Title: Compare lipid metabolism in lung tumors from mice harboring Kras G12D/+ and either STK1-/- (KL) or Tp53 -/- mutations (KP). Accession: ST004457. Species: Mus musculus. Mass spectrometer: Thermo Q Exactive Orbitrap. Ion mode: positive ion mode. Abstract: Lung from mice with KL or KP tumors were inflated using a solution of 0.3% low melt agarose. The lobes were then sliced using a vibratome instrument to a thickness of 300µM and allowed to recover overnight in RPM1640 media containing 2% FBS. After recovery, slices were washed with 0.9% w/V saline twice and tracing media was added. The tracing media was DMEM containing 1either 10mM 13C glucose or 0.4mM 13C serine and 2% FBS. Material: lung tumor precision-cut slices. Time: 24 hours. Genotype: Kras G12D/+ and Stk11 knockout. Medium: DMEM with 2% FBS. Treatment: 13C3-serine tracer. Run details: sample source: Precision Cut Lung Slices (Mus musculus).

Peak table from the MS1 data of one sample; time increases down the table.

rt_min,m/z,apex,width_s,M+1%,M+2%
12.81,782.651,9.3e5,10,64,-
12.81,598.604,8.0e5,5,-,-
12.81,941.699,8.0e5,7,-,-
12.81,1651.244,7.0e5,3,-,-
12.82,1541.171,3.9e6,10,72,63
12.82,850.631,1.9e6,9,57,-
12.82,669.334,6.6e5,4,-,-
12.83,846.638,2.3e6,7,57,-
12.83,889.651,2.0e6,9,-,-
12.83,807.635,1.8e6,5,55,-
12.83,1498.122,1.6e6,6,130,-
12.83,702.321,1.5e6,5,-,-
12.83,1508.160,1.0e6,5,-,-
12.83,561.488,9.1e5,3,-,-
12.83,893.778,8.6e5,2,-,-
12.83,613.555,8.2e5,5,-,-
12.83,639.496,8.1e5,4,-,-
12.83,736.612,7.9e5,4,-,-
12.83,844.621,6.7e5,8,-,-
12.83,670.541,6.2e5,3,-,-
12.84,734.605,6.0e6,4,-,-
12.84,605.537,8.2e5,4,-,-
12.84,1569.198,7.3e5,4,-,-
12.85,617.514,4.6e6,5,51,-
12.85,1584.234,3.4e6,6,86,55
12.85,1500.132,2.0e6,5,91,33
12.85,826.572,1.1e6,5,-,-
12.85,710.563,9.1e5,8,-,-
12.86,708.556,6.2e6,9,-,-
12.86,1534.177,5.2e6,5,120,65
12.86,605.550,4.1e6,6,49,14
12.86,730.576,4.1e6,8,53,-
12.86,1522.178,3.9e6,13,95,-
12.86,1492.131,3.0e6,4,96,66
12.86,1524.137,1.8e6,4,71,62
12.86,1506.185,1.8e6,7,91,-
12.86,1611.251,1.3e6,8,-,-
12.86,1587.244,6.1e5,4,-,-
12.86,1573.262,3.3e6,8,-,-
12.86,1566.183,2.4e6,5,96,53
12.86,592.566,1.4e6,7,58,-
12.86,574.556,1.4e6,7,45,-
12.86,1561.236,1.3e6,6,-,-
12.86,1509.163,1.1e6,5,-,-
12.86,691.529,7.8e5,8,-,-
12.86,628.602,7.6e5,5,-,-
12.86,847.604,7.2e5,10,-,-
12.86,1549.137,6.2e5,16,-,-
12.87,808.667,6.5e6,5,50,27
12.87,1584.190,2.5e6,5,129,69
12.87,1543.149,1.5e6,5,93,-
12.87,1564.224,1.4e6,8,102,85
12.87,1556.155,8.5e5,10,-,-
12.88,1557.232,5.1e6,5,87,-
12.88,709.560,3.1e6,9,-,-
12.88,791.658,1.0e6,6,-,-
12.88,1110.788,7.2e5,5,-,-
12.89,1626.241,6.5e6,7,123,57
12.89,1677.259,1.1e6,7,68,-
12.89,1559.180,8.6e5,7,-,-
12.89,1596.314,7.5e5,4,93,-
12.89,1592.162,7.3e5,5,-,-
12.89,1571.247,6.8e5,6,-,-
12.90,716.559,2.3e6,9,-,-
12.90,655.566,1.8e6,6,40,-
12.90,1356.910,9.0e5,8,-,-
12.90,758.606,8.8e5,8,58,-
12.90,1571.182,7.6e5,5,-,-
12.90,805.680,7.2e5,6,-,-
12.90,1635.212,6.4e5,4,-,-
12.91,766.611,4.1e6,9,46,-
12.91,770.625,3.9e6,7,33,-
12.91,1607.244,3.7e6,5,122,81
12.91,1574.266,3.5e6,8,44,-
12.91,1542.144,2.2e6,4,-,-
12.91,818.566,1.6e6,7,70,-
12.91,842.644,8.2e5,8,-,-
12.91,806.683,7.3e5,5,-,-
12.91,808.622,6.9e5,14,-,-
12.92,1649.294,4.9e6,5,99,59
12.92,835.656,2.4e6,9,-,-
12.92,1545.231,2.2e6,6,114,51
12.92,1589.235,1.6e6,7,73,68
12.92,1563.219,1.3e6,13,-,-
12.92,1676.257,8.1e5,6,-,-
12.92,1572.249,7.9e5,6,-,-
12.92,1593.167,7.1e5,5,-,-
12.92,668.533,6.6e5,8,-,-
12.93,849.624,1.3e6,9,-,-
12.93,717.563,1.1e6,9,-,-
12.93,1592.250,9.8e5,8,-,-
12.93,1545.159,8.7e5,6,-,-
12.93,1529.236,6.8e5,3,105,-
12.93,614.514,6.0e5,5,-,-
12.94,946.719,4.0e6,6,86,24
12.94,861.617,1.1e6,17,-,-
12.94,1138.810,7.5e5,6,-,-
12.95,567.498,7.2e6,6,-,-
12.95,570.573,5.8e6,5,33,-
12.95,766.574,5.2e6,14,57,-
12.95,569.570,4.5e6,6,-,-
12.95,770.559,1.6e6,8,-,-
12.95,1342.893,8.6e5,8,-,-
12.95,569.504,6.6e5,5,-,-
12.96,782.596,2.1e6,6,-,-
12.96,1357.913,9.0e5,5,-,-
12.96,806.599,8.8e5,4,-,-
12.96,928.708,7.3e5,7,-,-
12.96,605.454,6.7e5,5,-,-
12.96,825.645,6.7e5,8,-,-
12.97,568.566,7.2e6,5,-,-
12.97,938.663,2.0e6,6,57,-
12.97,774.637,1.2e6,8,66,-
12.98,1339.883,6.5e6,7,78,42
12.98,568.502,2.7e6,7,-,-
12.98,827.636,1.4e6,7,-,-
12.98,761.624,1.2e6,6,-,-
12.98,648.629,7.6e5,6,-,-
12.99,589.480,4.6e6,6,38,-
12.99,954.723,2.3e6,4,52,-
12.99,820.585,1.8e6,6,57,-
12.99,1136.804,1.4e6,6,84,-
12.99,756.701,8.4e5,6,-,-
12.99,862.632,6.4e6,6,58,-
12.99,600.571,2.7e6,6,58,-
12.99,828.692,1.8e6,5,78,-
13.00,618.582,3.3e6,6,48,16
13.00,826.632,2.2e6,7,-,-
13.00,760.621,1.8e6,8,-,-
13.00,790.576,1.5e6,9,56,-
13.00,573.487,1.4e6,6,40,-
13.00,872.653,1.1e6,6,69,-
13.00,590.514,8.6e5,5,-,-
13.00,630.619,8.4e5,6,50,-
13.00,1361.866,7.9e5,8,118,-
13.00,1625.292,7.5e5,11,-,-
13.01,882.754,7.0e6,21,69,24
13.01,718.597,2.1e6,6,62,-
13.01,621.485,1.7e6,5,40,-
13.01,872.617,1.5e6,5,60,-
13.01,837.547,1.0e6,29,65,-
13.01,994.716,9.9e5,5,65,-
13.01,723.553,7.1e5,7,-,-
13.02,812.616,4.7e6,8,57,-
13.02,849.763,4.0e6,16,-,-
13.02,1021.805,2.8e6,12,-,-
13.02,679.469,1.4e6,6,48,-
13.02,810.637,1.1e6,11,-,-
13.02,800.644,9.4e5,10,-,-
13.02,908.770,7.8e5,7,-,-
13.02,944.740,6.9e5,7,-,-
13.02,581.493,6.8e5,4,-,-
13.02,666.639,5.8e5,5,-,-
13.03,914.664,5.1e6,6,-,-
13.03,742.574,9.1e5,16,-,-
13.03,704.578,7.8e5,27,-,-
13.03,868.687,5.9e5,12,-,-
13.04,888.647,4.3e6,7,61,-
13.04,665.502,1.2e6,5,-,-
13.04,847.604,1.0e6,7,-,-
13.04,868.722,9.6e5,10,-,-
13.04,867.717,7.5e5,15,-,-
13.05,792.590,1.6e6,16,65,-
13.05,810.656,9.8e5,5,-,-
13.05,839.553,9.7e5,18,-,-
13.05,562.555,9.2e5,4,38,-
13.05,645.558,7.9e5,12,-,-
13.05,780.553,7.3e5,9,-,-
13.06,915.667,3.0e6,6,39,-
13.06,804.625,7.4e5,7,-,-
13.06,1020.801,3.9e6,12,-,-
13.06,851.709,2.8e6,15,59,-
13.06,976.745,1.5e6,14,-,-
13.06,962.791,1.3e6,10,85,37
13.06,1022.809,1.3e6,8,-,-
13.06,531.462,7.7e5,18,-,-
13.06,815.554,7.3e5,14,-,-
13.06,928.735,7.3e5,12,-,-
13.06,716.522,6.8e5,18,-,-
13.06,870.622,6.1e5,10,-,-
13.07,640.602,4.3e6,10,46,-
13.07,756.552,2.3e6,17,-,-
13.07,812.543,2.1e6,23,-,-
13.07,703.574,1.7e6,25,-,-
13.07,846.601,1.7e6,7,-,-
13.07,793.701,1.6e6,18,-,-
13.07,931.842,1.1e6,18,88,-
13.07,808.622,6.1e5,5,-,-
13.07,743.577,6.0e5,13,-,-
13.08,848.652,6.6e6,7,-,-
13.08,928.833,8.4e5,20,-,-
13.08,754.537,7.7e5,5,48,-
13.08,957.866,6.4e5,25,-,-
13.09,756.590,2.3e6,6,44,-
13.09,821.650,1.5e6,10,-,-
13.09,951.784,1.0e6,12,-,-
13.09,646.540,8.5e5,6,58,-
13.10,809.743,2.7e6,17,-,-
13.10,836.543,1.6e6,27,-,-
13.10,903.740,6.0e5,9,-,-
